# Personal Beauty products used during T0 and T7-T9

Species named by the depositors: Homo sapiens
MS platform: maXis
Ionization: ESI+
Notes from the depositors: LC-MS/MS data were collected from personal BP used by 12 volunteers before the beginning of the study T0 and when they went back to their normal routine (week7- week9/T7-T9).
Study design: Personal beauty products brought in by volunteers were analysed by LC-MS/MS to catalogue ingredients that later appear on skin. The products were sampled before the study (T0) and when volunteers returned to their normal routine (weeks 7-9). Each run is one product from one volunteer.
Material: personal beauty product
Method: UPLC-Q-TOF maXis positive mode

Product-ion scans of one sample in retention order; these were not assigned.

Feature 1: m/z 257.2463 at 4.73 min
mz	Relative intensity %
257.247	100
239.154	40
238.230	33
226.138	34
220.022	39
216.120	39
215.966	43
151.164	38
127.037	48
111.080	33

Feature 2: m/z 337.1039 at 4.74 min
mz	Relative intensity %
321.086	83
315.236	88
314.216	84
301.079	100
297.135	81
251.125	89
239.204	88
203.112	84
202.965	73
103.007	75

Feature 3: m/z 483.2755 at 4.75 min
mz	Relative intensity %
440.860	34
324.186	32
299.113	50
298.120	62
297.114	100
279.151	54
261.137	55
243.126	41
211.103	31
102.067	39

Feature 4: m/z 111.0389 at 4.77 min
mz	Relative intensity %
99.348	23
98.511	100
98.007	47

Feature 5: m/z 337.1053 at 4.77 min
mz	Relative intensity %
337.104	100
321.161	31
297.179	25
294.161	20
279.154	24
261.140	24
227.168	22
209.063	20
182.951	24
169.096	28

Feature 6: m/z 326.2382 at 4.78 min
mz	Relative intensity %
309.236	51
306.115	45
228.176	48
225.180	71
224.156	100
222.138	64
168.094	73
154.996	44
143.108	45
99.116	46

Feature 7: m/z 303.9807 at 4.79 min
mz	Relative intensity %
303.981	100
261.136	32
227.123	14
223.129	16
201.080	15
193.079	14
164.922	51
136.083	14
117.089	14
113.058	33

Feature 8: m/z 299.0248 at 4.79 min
mz	Relative intensity %
283.003	8
281.999	53
281.047	4
280.261	4
252.958	4
197.111	5
164.920	100
110.098	5
100.075	6

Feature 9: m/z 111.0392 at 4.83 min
mz	Relative intensity %
108.016	63
106.029	51
99.012	55
97.028	70
96.008	53
90.005	69
88.021	40
87.004	100
79.017	48
77.997	38

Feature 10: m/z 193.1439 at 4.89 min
mz	Relative intensity %
170.093	34
150.015	35
139.049	33
138.131	57
110.094	36
96.078	31
84.075	38
83.072	100
82.067	72
81.889	34

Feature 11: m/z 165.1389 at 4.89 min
mz	Relative intensity %
165.138	32
150.083	51
139.035	22
138.129	100
124.085	22
110.102	40

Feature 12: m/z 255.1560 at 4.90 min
mz	Relative intensity %
255.157	100
239.147	44
225.162	37
221.156	29
195.107	30
181.084	25
160.046	26
132.957	28
106.039	42
93.070	24
